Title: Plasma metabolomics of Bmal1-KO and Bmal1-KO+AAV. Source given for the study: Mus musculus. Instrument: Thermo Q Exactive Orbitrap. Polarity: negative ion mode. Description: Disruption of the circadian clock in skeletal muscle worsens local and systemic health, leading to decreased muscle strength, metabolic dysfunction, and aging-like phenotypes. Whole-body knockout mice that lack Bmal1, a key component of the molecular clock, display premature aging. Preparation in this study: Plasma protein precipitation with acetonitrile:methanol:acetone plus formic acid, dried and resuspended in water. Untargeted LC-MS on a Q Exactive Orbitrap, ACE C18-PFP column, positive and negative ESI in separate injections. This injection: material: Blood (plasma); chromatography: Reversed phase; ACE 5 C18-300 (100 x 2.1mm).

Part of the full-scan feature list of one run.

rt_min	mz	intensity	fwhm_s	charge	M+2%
0.05	99.925	3.9e5	1	-	-
0.05	132.923	2.5e5	1	-	-
0.05	106.041	2.3e5	2	-	-
0.05	113.926	1.3e5	1	-	-
0.05	184.916	1.1e5	1	-	-
0.05	290.853	1.0e5	1	-	-
0.05	80.916	9.9e4	1	-	-
0.05	101.941	8.8e4	1	-	-
0.06	854.591	5.5e5	1	1	23
0.06	203.936	4.0e5	1	-	-
0.06	207.918	3.7e5	1	-	-
0.06	828.575	3.7e5	1	1	-
0.06	178.815	3.4e5	1	-	-
0.06	163.929	2.5e5	1	-	-
0.06	572.131	2.5e5	1	-	-
0.06	176.817	2.1e5	1	-	-
0.06	180.813	1.9e5	1	-	-
0.06	173.118	1.5e5	1	-	-
0.06	600.126	1.4e5	1	-	-
0.06	159.947	1.3e5	1	-	-
0.06	269.131	1.2e5	1	-	-
0.06	778.560	1.2e5	1	1	-
0.06	157.087	1.1e5	3	-	-
0.06	145.087	1.1e5	1	-	-
0.06	870.545	9.9e4	1	-	-
0.06	143.071	9.5e4	5	-	-
0.06	157.931	8.7e4	1	-	-
0.06	136.863	4.6e5	1	-	-
0.06	192.928	3.7e5	2	-	-
0.06	194.924	1.3e5	2	-	-
0.06	197.889	1.1e5	1	-	-
0.06	90.933	8.7e4	2	-	-
0.07	180.899	7.4e5	2	1	31
0.07	136.910	5.8e5	2	-	-
0.07	180.973	4.4e5	33	-	-
0.07	213.055	3.6e5	1	-	-
0.07	170.871	3.2e5	1	-	-
0.07	305.081	3.2e5	1	-	-
0.07	126.881	2.5e5	1	-	-
0.07	137.024	2.4e5	1	-	-
0.07	138.907	2.2e5	2	-	-
0.07	172.868	2.1e5	1	-	-
0.07	160.842	2.0e5	1	-	-
0.07	148.918	1.9e5	2	-	-
0.07	162.839	1.9e5	1	-	-
0.07	326.903	1.7e5	2	-	-
0.07	128.878	1.7e5	1	-	-
0.07	248.960	1.4e5	1	-	-
0.07	394.890	1.1e5	1	-	-
0.07	231.931	6.7e5	2	1	3
0.07	187.942	3.2e5	2	-	-
0.07	321.872	3.0e5	1	1	7
0.07	98.906	1.2e5	1	-	-
0.07	187.929	9.5e4	1	-	-
0.07	188.933	7.7e5	1	-	-
0.07	240.910	7.7e5	2	-	-
0.07	121.029	6.5e5	10	1	-
0.07	262.858	6.3e5	1	-	-
0.07	258.915	6.2e5	2	1	9
0.07	408.788	4.1e5	1	-	-
0.07	306.868	3.5e5	1	1	-
0.07	145.942	3.2e5	2	-	-
0.07	207.931	3.2e5	3	-	-
0.07	189.931	3.1e5	2	-	-
0.07	280.868	2.6e5	1	-	-
0.07	334.863	2.3e5	1	-	-
0.07	147.939	2.2e5	1	-	-
0.07	340.835	2.2e5	1	-	-
0.07	396.788	2.1e5	1	-	-
0.07	476.776	2.0e5	1	-	-
0.07	335.861	2.0e5	1	-	-
0.07	554.717	2.0e5	1	-	-
0.07	291.083	1.9e5	2	-	-
0.07	100.004	1.8e5	13	-	-
0.07	152.978	1.8e5	2	-	-
0.07	376.851	1.7e5	1	-	-
0.07	264.873	1.7e5	1	-	-
0.07	320.886	1.6e5	1	1	-
0.07	326.829	1.6e5	1	-	-
0.07	212.916	1.4e5	1	-	-
0.07	307.854	1.4e5	1	-	-
0.07	482.789	1.2e5	1	-	-
0.07	194.905	1.2e5	2	-	-
0.07	88.003	1.2e5	1	-	-
0.07	179.936	1.2e5	2	-	-
0.07	386.840	1.2e5	1	-	-
0.07	298.835	1.2e5	1	-	-
0.07	100.953	1.2e5	1	-	-
0.07	404.845	1.1e5	1	-	-
0.07	316.870	1.1e5	2	1	-
0.07	72.992	1.1e5	5	-	-
0.07	424.782	1.1e5	1	-	-
0.07	278.853	9.5e4	1	-	-
0.07	250.858	9.2e4	1	-	-
0.07	472.833	8.7e4	2	-	-
0.07	362.875	8.6e4	4	1	9
0.08	115.040	2.2e5	13	-	-
0.08	129.056	1.5e5	18	1	-
0.08	188.913	1.4e5	1	-	-
0.08	235.926	8.8e4	35	-	-
0.09	186.934	1.4e5	2	-	-
0.09	173.926	1.1e5	2	-	-
0.10	101.024	2.0e5	31	-	-
0.13	161.045	3.0e5	32	-	-
0.14	96.960	8.8e4	3	-	-
0.15	207.051	1.5e5	31	1	-
0.16	200.965	1.3e5	32	-	-
0.31	75.008	1.2e5	37	-	-
0.32	87.008	2.2e5	37	-	-
0.34	96.960	1.0e5	23	-	-
0.38	96.969	1.3e5	34	-	-
0.45	248.960	1.3e5	31	-	-
0.45	102.956	2.1e5	31	-	-
0.56	198.936	1.3e5	35	-	-
0.56	157.011	1.7e5	29	-	-
0.61	160.842	1.6e5	1	-	-
0.61	162.839	1.4e5	1	-	-
0.61	170.871	1.4e5	2	-	-
0.61	126.881	1.1e5	2	-	-
0.61	172.868	9.0e4	2	-	-
0.63	218.982	1.2e5	4	-	-
0.63	218.945	9.8e4	3	-	-
0.64	176.952	1.2e5	4	-	-
0.64	323.941	8.6e4	3	-	-
0.64	403.917	6.8e5	3	-	-
0.64	388.937	3.0e5	3	1	-
0.64	322.941	2.0e5	3	-	-
0.64	305.916	1.5e5	3	-	-
0.64	115.989	1.4e5	3	-	-
0.64	308.906	1.3e5	3	-	-
0.64	404.914	6.7e5	3	1	16
0.64	178.949	4.1e5	4	1	-
0.64	516.896	2.9e5	2	1	56
0.64	246.960	1.9e5	3	1	-
0.64	86.993	1.1e5	3	1	-
0.64	203.004	9.5e4	4	1	-
0.65	148.949	5.4e5	4	-	-
0.65	164.927	4.6e5	4	-	-
0.65	434.871	4.1e5	3	1	6
0.65	262.929	3.3e5	3	-	-
0.65	278.907	2.9e5	3	1	47
0.65	150.947	2.6e5	4	1	-
0.65	156.963	2.6e5	4	-	-
0.65	548.851	2.5e5	2	1	19
0.65	162.839	2.5e5	1	-	-
0.65	264.926	2.2e5	3	1	20
0.65	200.952	1.8e5	3	1	23
0.65	166.924	1.5e5	4	-	-
0.65	172.940	1.3e5	3	-	-
0.65	263.930	1.1e5	3	-	-
0.65	286.920	9.0e4	3	1	-
0.65	392.888	8.8e4	3	-	-
0.65	386.939	6.9e5	3	-	-
0.65	175.959	5.7e5	4	-	-
0.65	532.873	3.7e5	2	1	42
0.65	387.940	3.3e5	3	-	-
0.65	176.960	2.3e5	4	-	-
0.65	306.926	1.8e5	3	1	-
0.65	102.988	1.1e5	4	1	-
0.65	70.998	1.0e5	4	1	-
0.65	276.952	1.0e5	3	-	-
0.65	422.887	9.3e4	2	1	-
0.66	244.963	5.3e5	3	1	-
0.66	292.928	1.6e5	3	-	-
0.66	116.986	1.5e5	4	-	-
0.66	600.861	1.1e5	3	1	38
0.66	372.900	5.9e5	1	1	-
0.66	486.881	5.6e5	3	1	16
0.66	470.903	5.4e5	2	1	29
0.66	178.977	4.2e5	1	-	-
0.66	502.859	1.7e5	3	1	-
0.66	206.972	1.5e5	1	-	-
0.66	616.838	1.1e5	3	-	-
0.66	340.946	6.1e5	1	1	32
0.66	440.888	5.7e5	1	-	-
0.66	554.868	3.4e5	1	1	-
0.66	622.855	2.4e5	1	1	-
0.66	570.845	1.3e5	1	-	-
0.66	216.937	1.2e5	1	-	-
0.66	539.892	1.1e5	1	-	-
0.66	540.888	1.0e5	1	-	-
0.66	638.831	8.8e4	1	-	-
0.66	607.880	8.7e4	1	-	-
0.67	492.898	7.3e5	1	1	18
0.67	560.885	5.4e5	1	1	21
0.67	476.920	4.4e5	1	1	38
0.67	508.875	4.0e5	1	-	-
0.67	544.908	3.3e5	1	1	37
0.67	576.862	3.3e5	1	-	-
0.67	628.872	3.7e5	1	1	24
0.67	612.895	2.5e5	1	1	28
0.67	696.859	2.4e5	1	1	-
0.67	644.849	2.3e5	1	-	-
0.67	712.836	1.9e5	1	-	-
0.67	764.846	1.9e5	1	1	-
0.67	680.882	1.5e5	1	1	-
0.67	780.823	1.3e5	1	-	-
0.67	832.832	1.0e5	2	-	-
0.67	100.985	1.0e5	2	-	-
0.67	634.889	7.2e5	2	1	19
